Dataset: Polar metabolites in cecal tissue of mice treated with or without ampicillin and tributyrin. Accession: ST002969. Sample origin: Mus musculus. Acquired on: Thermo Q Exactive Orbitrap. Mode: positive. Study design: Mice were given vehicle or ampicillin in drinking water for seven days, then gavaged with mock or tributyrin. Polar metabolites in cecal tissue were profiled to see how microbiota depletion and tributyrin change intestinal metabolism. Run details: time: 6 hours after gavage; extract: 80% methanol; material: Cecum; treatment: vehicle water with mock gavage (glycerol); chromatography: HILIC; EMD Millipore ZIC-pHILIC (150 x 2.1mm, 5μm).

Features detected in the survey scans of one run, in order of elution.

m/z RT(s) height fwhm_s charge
174.149 475 8.6e4 21 -
209.102 477 3.2e5 17 -
129.102 477 2.4e5 21 -
85.028 477 1.5e5 6 -
226.129 477 1.1e5 17 -
116.143 477 7.2e4 29 -
76.039 477 4.9e4 54 -
278.046 477 4.6e4 15 -
158.092 479 3.4e5 13 1
262.072 479 4.6e4 12 -
102.066 481 4.2e5 23 -
62.037 481 2.6e5 21 -
113.034 481 2.6e5 19 -
291.049 481 9.1e4 15 -
245.077 481 8.8e4 15 -
275.075 481 7.3e4 15 -
250.051 483 7.4e5 21 1
72.978 483 2.1e5 17 -
171.186 483 8.2e4 52 -
64.016 483 5.4e4 54 -
87.100 483 4.5e4 12 -
730.203 483 6.3e4 13 1
519.115 483 6.0e4 12 1
478.147 483 4.6e4 17 1
158.092 485 2.9e5 13 -
220.143 485 2.4e5 15 -
57.034 485 1.6e5 17 -
141.066 485 7.2e4 27 -
57.033 485 6.7e4 17 -
235.080 485 6.3e4 17 -
139.098 487 3.6e5 31 1
85.028 487 3.2e5 13 -
127.123 489 3.3e5 19 1
232.040 489 1.0e5 27 -
216.087 489 6.2e4 19 -
216.207 489 5.5e4 19 -
122.071 489 5.4e4 19 -
265.112 489 5.4e4 15 -
298.115 489 5.0e4 13 -
109.076 489 4.7e4 13 -
512.198 489 4.8e4 36 -
174.113 491 1.8e5 54 -
159.065 491 7.0e4 17 -
213.123 491 5.6e4 17 -
229.155 493 5.0e5 23 1
226.082 493 1.4e5 15 -
115.087 493 1.0e5 21 -
231.134 493 7.6e4 29 -
162.112 493 7.1e4 17 -
119.016 493 4.5e4 27 -
194.118 495 2.7e5 111 -
126.077 495 5.8e4 23 -
80.049 495 5.8e4 63 -
87.063 495 4.5e4 8 -
461.254 495 4.9e4 17 1
297.084 497 4.5e4 21 -
156.102 498 1.7e5 27 -
188.092 498 9.8e4 40 -
55.029 498 9.2e4 8 -
228.069 498 9.2e4 13 -
197.128 498 7.8e4 19 -
160.025 498 7.6e4 23 -
300.144 498 5.8e4 11 -
181.010 498 5.4e4 23 -
104.107 500 5.9e5 27 -
178.072 500 4.5e5 17 -
163.133 500 3.2e5 259 -
311.040 500 2.3e5 17 -
200.054 500 2.2e5 23 -
154.072 500 7.6e4 19 -
206.092 500 7.4e4 11 -
236.151 500 7.0e4 23 -
119.035 500 6.0e4 15 -
156.138 500 5.6e4 52 -
196.984 500 4.9e4 21 -
297.145 500 4.8e4 10 -
81.045 500 4.7e4 52 -
156.066 500 4.6e4 19 -
72.978 502 4.2e5 23 -
196.097 502 2.0e5 21 -
218.102 502 1.3e5 29 -
142.123 502 7.2e4 36 -
274.081 502 6.9e4 15 -
274.140 502 6.3e4 10 -
139.087 502 5.0e4 60 -
60.045 504 4.0e5 239 -
182.104 504 3.4e5 21 -
307.151 504 2.2e5 27 -
298.097 504 9.0e4 58 -
224.114 504 6.8e4 11 -
67.029 504 4.5e4 19 -
241.155 506 4.7e5 67 -
95.060 506 1.3e5 119 -
144.048 506 1.3e5 69 -
234.020 506 1.2e5 21 -
111.055 506 1.2e5 52 -
200.092 506 1.1e5 21 -
298.115 506 9.1e4 19 -
257.150 506 7.9e4 35 -
138.066 506 6.8e4 98 -
193.134 506 6.2e4 10 -
129.102 506 5.5e4 35 -
143.118 506 4.7e4 11 -
215.103 506 4.7e4 11 -
114.091 508 5.3e5 69 -
58.065 508 4.9e5 10 -
135.102 508 3.6e5 167 -
286.122 508 3.2e5 17 -
138.022 508 2.5e5 17 -
88.112 508 2.3e5 141 -
191.164 508 1.4e5 113 -
218.046 508 1.4e5 17 -
168.066 508 1.1e5 29 -
140.082 508 9.8e4 111 -
137.097 508 9.0e4 17 -
101.115 508 8.2e4 100 -
84.056 508 8.1e4 90 -
207.159 508 7.6e4 23 -
269.161 508 7.0e4 23 -
154.061 508 7.0e4 21 -
175.999 508 7.0e4 21 -
225.123 508 7.0e4 17 -
278.223 508 6.9e4 59 -
89.060 508 6.8e4 44 -
178.086 508 6.8e4 13 -
224.139 508 6.8e4 23 -
332.102 508 6.6e4 13 -
107.070 508 6.6e4 92 -
251.106 508 6.6e4 15 -
503.119 508 7.9e4 17 -
200.128 510 1.8e5 25 -
128.070 510 1.4e5 59 -
259.129 510 1.2e5 21 -
407.152 510 5.8e4 15 -
170.081 512 2.8e5 29 -
203.103 512 1.2e5 23 -
77.073 512 7.6e4 17 -
151.144 514 4.1e5 13 -
59.073 514 3.4e5 19 -
172.116 514 3.1e5 213 -
210.076 514 2.1e5 21 -
219.170 514 1.2e5 13 -
101.071 514 1.1e5 46 -
299.127 514 9.2e4 21 -
97.040 514 4.6e4 25 -
58.065 516 6.5e5 8 -
100.076 516 5.4e5 15 -
200.176 516 2.2e5 17 -
155.081 516 2.1e5 27 -
114.055 516 2.0e5 27 -
116.143 516 1.4e5 25 -
130.050 516 1.3e5 21 -
108.048 516 1.3e5 17 -
146.081 516 1.2e5 54 -
182.027 516 9.6e4 13 -
146.092 516 6.6e4 17 -
276.181 516 6.6e4 17 -
207.080 516 6.3e4 19 -
222.149 516 4.6e4 21 -
158.081 518 1.3e5 56 -
84.044 518 8.4e4 54 -
160.133 518 8.3e4 23 -
504.263 518 1.0e5 19 1
164.092 520 1.8e5 35 -
143.118 520 4.5e4 12 -
186.076 521 3.4e5 21 1
164.074 521 3.1e5 17 -
100.050 521 6.1e4 38 -
139.123 523 3.8e5 17 1
102.128 523 3.3e5 99 -
136.112 523 2.5e5 8 -
182.118 523 1.1e5 19 -
255.091 523 9.7e4 17 -
155.118 523 8.7e4 19 -
261.121 523 6.5e4 31 -
145.098 523 5.0e4 21 -
85.028 525 3.3e5 6 -
207.159 525 5.7e4 13 -
236.073 525 4.6e4 21 -
112.076 525 4.4e4 25 -
136.062 529 6.4e5 103 -
106.086 529 5.3e5 25 -
134.027 529 4.8e5 8 -
228.098 529 3.9e5 15 1
232.118 529 2.8e5 27 1
115.123 529 1.2e5 48 -
60.081 529 1.1e5 48 -
120.065 529 1.0e5 40 -
342.202 529 7.8e4 36 -
168.077 529 6.8e4 31 -
124.059 529 6.3e4 13 -
221.122 529 6.0e4 13 -
252.109 529 5.6e4 38 -
156.066 529 5.2e4 15 -
110.071 529 5.1e4 35 -
313.176 529 5.0e4 38 -
104.045 529 4.9e4 40 -
198.112 529 4.6e4 31 -
538.223 530 7.0e4 19 1
455.189 530 5.8e4 12 1
157.170 531 3.5e5 109 -
184.064 531 2.6e5 19 -
278.160 531 1.4e5 19 -
129.066 531 1.3e5 25 -
434.196 531 1.3e5 19 -
144.066 531 1.2e5 33 -
260.149 531 1.0e5 21 -
87.055 531 8.8e4 46 -
256.166 531 8.1e4 38 -
194.103 531 6.4e4 15 -
277.095 531 6.1e4 27 -
279.134 531 5.8e4 31 -
200.165 531 5.5e4 13 -
122.071 531 5.4e4 10 -
265.112 531 4.7e4 36 -
86.032 531 4.6e4 8 -
141.066 531 4.6e4 33 -
230.175 531 4.6e4 25 -
472.152 531 5.3e4 19 1
100.076 533 6.5e5 67 1
144.048 533 1.2e5 36 -
158.154 533 1.2e5 71 -
186.112 533 1.1e5 23 -
88.050 533 1.1e5 65 -
88.021 533 1.0e5 10 -
258.170 533 7.6e4 15 -
214.099 533 7.1e4 36 -
117.066 533 5.4e4 17 -
347.243 533 5.1e4 12 -
103.050 533 4.9e4 21 -
173.137 533 4.7e4 25 -
456.178 533 7.5e4 17 1
144.982 535 5.3e5 46 -
88.112 535 2.7e5 29 -
102.091 535 1.7e5 54 -
83.085 535 6.3e4 38 -
202.107 535 5.2e4 29 -
313.140 535 4.4e4 15 -
102.055 537 3.2e5 21 -
138.034 537 1.9e5 19 -
287.124 537 1.5e5 19 -
297.144 537 1.4e5 17 -
89.079 537 1.2e5 65 -
122.081 537 1.1e5 61 -
245.113 537 8.5e4 13 -
154.050 537 8.0e4 13 -
64.016 537 7.1e4 38 -
98.060 537 6.4e4 56 -
199.180 537 6.2e4 19 -
280.264 537 5.0e4 31 -
129.104 539 3.8e5 6 -
162.112 539 2.9e5 15 -
185.165 539 2.7e5 19 -
192.065 539 1.8e5 35 -
152.071 539 1.5e5 17 -
128.076 539 1.5e5 15 -
142.050 539 1.0e5 15 -
126.055 539 7.1e4 105 -
258.108 539 4.9e4 8 -
153.066 539 4.7e4 13 -
839.863 539 7.1e4 21 -
458.196 539 4.8e4 17 1
699.720 539 4.5e4 17 3
84.081 541 1.6e5 27 -
98.096 541 1.2e5 15 -
154.086 541 5.5e4 38 -
839.663 541 8.7e4 19 -
605.330 541 5.7e4 38 -
161.100 543 9.4e4 13 -
839.462 543 9.3e4 19 1
839.262 543 7.5e4 21 1
172.097 544 3.1e5 17 -
173.092 544 2.6e5 21 -
103.054 544 1.2e5 15 -
209.069 544 1.2e5 23 -
315.158 544 1.1e5 38 -
185.128 544 8.3e4 19 -
604.327 545 1.7e5 38 -
162.076 546 2.1e5 27 -
195.088 546 1.4e5 54 -
154.072 546 1.4e5 13 -
113.071 546 7.6e4 107 -
149.060 548 1.6e5 13 -
182.081 548 1.2e5 23 -
121.084 550 3.7e5 17 -
118.127 550 2.3e5 8 -
148.097 550 1.9e5 17 -
204.218 550 1.8e5 17 -
128.101 550 1.3e5 11 -
60.081 552 3.5e5 13 -
204.027 552 1.6e5 23 -
103.087 552 1.2e5 65 -
102.091 554 3.4e5 23 -
321.202 556 6.3e5 11 -
145.050 556 4.8e5 15 -
258.074 556 2.4e5 15 -
166.107 558 5.3e5 23 -
242.100 558 3.6e5 19 -
86.032 558 1.3e5 15 -
178.123 558 1.0e5 67 -
152.107 560 6.7e5 15 -
118.044 560 2.8e5 21 -
88.050 560 9.2e4 21 -
180.069 564 1.2e5 11 -
129.066 564 8.5e4 10 -
138.116 565 5.2e5 15 -
132.066 565 1.7e5 15 -
202.107 565 1.3e5 17 -
158.118 565 1.2e5 98 -
188.128 565 9.7e4 8 -
212.139 565 7.7e4 15 -
131.162 565 7.7e4 27 -
210.087 565 6.8e4 13 -
87.092 565 4.6e4 10 -
472.245 566 7.2e4 17 1
144.066 567 3.7e5 21 -
114.091 567 3.6e5 29 -
173.128 567 3.3e5 15 -
133.099 567 1.8e5 15 -
190.050 567 1.6e5 15 -
370.234 567 1.5e5 13 -
124.087 567 1.4e5 98 -
244.191 567 1.4e5 100 -
144.048 567 1.3e5 100 -
180.146 567 1.1e5 10 -
456.236 568 6.6e4 15 1
186.112 569 4.6e5 15 1
172.097 569 1.0e5 63 -
164.092 569 9.1e4 21 -
153.139 569 8.6e4 11 -
218.085 569 8.5e4 11 -
101.071 569 8.4e4 94 -
117.066 569 7.3e4 11 -
202.118 569 7.0e4 15 -
242.158 569 6.8e4 21 -
103.131 569 6.7e4 30 -
145.097 569 6.1e4 10 -
127.073 569 5.0e4 10 -
699.720 570 4.5e4 17 -
338.342 571 1.4e5 98 -
194.129 571 1.3e5 15 -
300.121 571 1.1e5 21 -
168.032 571 5.7e4 11 -
115.087 571 4.4e4 10 -
493.281 572 8.7e4 28 1
602.311 572 7.0e4 36 1
480.078 572 4.5e4 15 1
94.065 573 4.1e5 8 -
171.149 573 1.7e5 23 -
155.107 573 1.0e5 96 -
87.055 573 7.0e4 94 -
175.071 573 6.7e4 9 -
136.112 573 4.9e4 8 -
613.283 573 6.3e4 21 1
123.055 575 6.9e5 42 -
83.060 575 3.4e5 113 -
144.618 575 3.1e5 21 -
191.111 575 1.6e5 163 -
118.122 575 1.2e5 9 -
182.081 575 1.0e5 29 -
182.056 575 9.6e4 17 -
218.139 575 9.2e4 21 -
288.228 575 6.9e4 15 -
98.060 575 6.3e4 11 -
200.164 575 6.0e4 25 -
583.110 575 4.6e4 23 1
297.144 577 7.5e4 88 -
57.033 577 6.5e4 11 -
103.039 577 4.9e4 17 -
119.070 579 7.5e4 17 -
165.112 579 4.6e4 8 -
480.176 579 2.1e5 21 1
545.154 579 9.3e4 13 1
439.194 579 7.2e4 19 1
442.270 579 5.2e4 19 1
567.136 579 5.2e4 17 1
443.229 579 4.5e4 17 1
165.076 581 3.2e5 23 -
182.102 581 3.0e5 19 -
270.085 581 2.7e5 21 -
308.047 581 2.6e5 29 -
178.072 581 1.9e5 17 -
258.206 581 1.8e5 19 -
314.146 581 1.3e5 15 -
168.096 581 1.1e5 92 -
147.065 581 8.8e4 17 -
89.060 581 8.3e4 42 -
237.123 581 7.9e4 15 -
257.149 581 6.4e4 19 -
116.143 581 5.3e4 8 -
73.028 581 5.3e4 9 -
192.050 581 5.3e4 40 -
245.095 581 5.0e4 8 -
81.045 581 4.9e4 17 -
139.098 583 2.3e5 107 -
332.096 583 1.0e5 30 -
145.119 583 5.9e4 9 -
136.994 583 5.4e4 11 -
368.193 583 5.4e4 15 -
523.215 583 4.9e4 13 1
